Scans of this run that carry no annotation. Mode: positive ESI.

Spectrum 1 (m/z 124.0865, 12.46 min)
Ion m/z, intensity
124.087, 100
96.085, 2

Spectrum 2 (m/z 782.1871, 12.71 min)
Ion m/z, intensity
782.190, 100
779.518, 3
655.338, 2
505.101, 3
447.120, 4
438.837, 2
371.094, 4
298.082, 4
226.039, 3
224.069, 3

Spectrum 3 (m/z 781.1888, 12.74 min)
Ion m/z, intensity
781.185, 100
429.089, 2
371.101, 4
357.085, 2
356.078, 3
299.061, 3
285.007, 3
226.042, 2
224.070, 2
223.068, 3

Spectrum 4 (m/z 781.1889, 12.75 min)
Ion m/z, intensity
781.187, 100
779.501, 5
483.231, 6
443.784, 5
373.103, 10
372.100, 6
371.092, 10
356.070, 5
225.038, 5
223.065, 7

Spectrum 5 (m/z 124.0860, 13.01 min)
Ion m/z, intensity
124.086, 100
83.064, 2

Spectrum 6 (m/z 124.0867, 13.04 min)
Ion m/z, intensity
124.087, 100
83.062, 2

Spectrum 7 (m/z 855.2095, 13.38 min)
Ion m/z, intensity
855.205, 100
447.107, 8
373.103, 16
372.099, 10
371.104, 19
357.072, 12
356.073, 9
355.066, 14
225.044, 8
223.060, 5

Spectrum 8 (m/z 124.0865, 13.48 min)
Ion m/z, intensity
124.087, 100
124.035, 8
123.979, 2
123.961, 6
123.091, 15

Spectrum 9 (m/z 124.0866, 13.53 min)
Ion m/z, intensity
124.087, 100
83.063, 2

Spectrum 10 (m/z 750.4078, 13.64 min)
Ion m/z, intensity
712.388, 23
711.380, 36
710.387, 37
709.382, 100
695.342, 4
694.353, 5
693.350, 13
471.155, 4
387.217, 4
219.092, 5

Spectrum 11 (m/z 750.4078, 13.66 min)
Ion m/z, intensity
712.390, 15
711.381, 43
710.387, 36
709.383, 100
694.343, 4
693.394, 3
693.352, 9
431.119, 3

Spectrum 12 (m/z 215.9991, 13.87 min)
Ion m/z, intensity
210.081, 21
183.010, 9
175.986, 10
174.996, 11
173.989, 85
172.006, 13
160.085, 10
153.058, 14
139.073, 10
87.978, 100

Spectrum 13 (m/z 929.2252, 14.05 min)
Ion m/z, intensity
929.224, 100
430.103, 6
373.098, 10
372.100, 12
371.101, 18
359.029, 12
355.065, 16
299.058, 15
283.027, 6
225.041, 8

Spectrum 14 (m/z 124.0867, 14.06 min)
Ion m/z, intensity
124.087, 100
83.060, 4

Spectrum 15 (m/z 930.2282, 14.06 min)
Ion m/z, intensity
930.221, 100
887.726, 8
431.082, 7
372.098, 19
360.040, 7
359.025, 11
356.069, 7
302.061, 10
299.053, 9
151.025, 7

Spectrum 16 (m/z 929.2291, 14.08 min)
Ion m/z, intensity
929.227, 100
894.194, 10
446.122, 14
445.122, 12
437.195, 12
371.099, 12
355.073, 10
305.903, 11
299.064, 15
225.049, 14

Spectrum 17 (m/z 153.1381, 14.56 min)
Ion m/z, intensity
153.140, 100
136.078, 4
124.088, 7
111.100, 4
85.041, 5

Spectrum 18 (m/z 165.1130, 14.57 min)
Ion m/z, intensity
165.115, 100
148.079, 5
132.068, 5
126.080, 9
125.117, 6
125.083, 16
124.086, 7
123.967, 6
110.058, 6
98.070, 6

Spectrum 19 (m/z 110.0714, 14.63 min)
Ion m/z, intensity
110.068, 100
106.015, 92
98.009, 23
97.011, 76
88.007, 24

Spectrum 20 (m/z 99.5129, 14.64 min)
Ion m/z, intensity
98.007, 5
97.010, 100
88.009, 38
83.995, 4
78.998, 5

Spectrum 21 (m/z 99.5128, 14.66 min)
Ion m/z, intensity
98.008, 13
97.068, 4
97.010, 100
89.004, 13
88.007, 22
74.938, 4

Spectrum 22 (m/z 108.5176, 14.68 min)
Ion m/z, intensity
98.947, 20
98.014, 100
97.010, 15
87.004, 30
86.007, 21
85.053, 11

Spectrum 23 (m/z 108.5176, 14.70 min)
Ion m/z, intensity
105.012, 42
98.014, 100
97.033, 22
97.015, 19
96.010, 86
95.979, 18
93.955, 17
87.008, 66
86.006, 20
75.926, 16

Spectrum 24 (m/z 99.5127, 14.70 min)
Ion m/z, intensity
98.009, 15
97.009, 100
96.010, 29
92.004, 8
90.953, 9
89.001, 7
88.005, 36
87.005, 57
84.002, 10

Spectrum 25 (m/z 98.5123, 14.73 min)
Ion m/z, intensity
97.009, 27
96.010, 65
95.011, 4
91.008, 6
90.950, 12
89.001, 4
88.005, 14
87.050, 3
87.005, 100
86.008, 3

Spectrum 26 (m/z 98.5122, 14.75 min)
Ion m/z, intensity
97.010, 13
96.010, 75
95.012, 8
91.999, 4
90.948, 5
88.025, 9
88.006, 5
87.005, 100
86.006, 16
79.022, 5

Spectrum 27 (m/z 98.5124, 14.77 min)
Ion m/z, intensity
97.009, 16
96.008, 63
90.947, 10
88.022, 4
88.008, 4
87.005, 100
86.005, 10
77.999, 4

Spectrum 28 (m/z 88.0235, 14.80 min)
Ion m/z, intensity
86.006, 100
77.999, 71

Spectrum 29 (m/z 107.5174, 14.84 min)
Ion m/z, intensity
100.942, 55
97.027, 100
95.036, 21
95.011, 67
89.939, 45
86.006, 72
76.989, 55

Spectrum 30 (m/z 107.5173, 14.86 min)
Ion m/z, intensity
104.017, 100
97.028, 79
89.942, 85
86.013, 76

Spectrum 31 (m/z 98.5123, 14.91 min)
Ion m/z, intensity
97.012, 3
96.010, 68
95.014, 6
87.005, 100
86.007, 6
77.999, 9
77.948, 4

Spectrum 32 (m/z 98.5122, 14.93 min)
Ion m/z, intensity
97.009, 8
96.010, 73
95.012, 7
90.947, 4
87.005, 100
86.007, 7
78.005, 3

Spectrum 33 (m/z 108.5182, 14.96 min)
Ion m/z, intensity
105.017, 7
100.944, 8
99.948, 24
97.010, 8
96.010, 57
90.947, 13
87.005, 100
86.006, 22
78.001, 17
77.004, 11

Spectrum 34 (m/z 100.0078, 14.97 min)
Ion m/z, intensity
97.012, 17
96.010, 66
92.946, 4
90.948, 6
89.002, 12
87.006, 100
78.097, 4

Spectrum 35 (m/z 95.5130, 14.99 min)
Ion m/z, intensity
88.005, 12
87.005, 100
86.009, 9
83.016, 3
82.997, 4
78.001, 13

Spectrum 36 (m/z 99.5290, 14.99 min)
Ion m/z, intensity
96.010, 29
90.948, 24
88.948, 3
88.008, 19
87.005, 100
86.006, 7
84.947, 4
77.997, 5

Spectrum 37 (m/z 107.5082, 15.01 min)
Ion m/z, intensity
101.953, 3
100.946, 4
99.948, 16
97.949, 5
96.009, 10
87.005, 100
86.006, 3
77.999, 10

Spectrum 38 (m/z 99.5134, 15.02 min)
Ion m/z, intensity
98.010, 4
97.011, 16
96.010, 39
90.949, 8
88.006, 6
87.006, 100

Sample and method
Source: Citrus sinensis
MS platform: maXis 4G
Study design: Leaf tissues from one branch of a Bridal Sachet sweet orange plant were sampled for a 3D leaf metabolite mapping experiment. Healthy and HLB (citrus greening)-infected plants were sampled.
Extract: ethanol (100%)
Material: leaf
Dataset: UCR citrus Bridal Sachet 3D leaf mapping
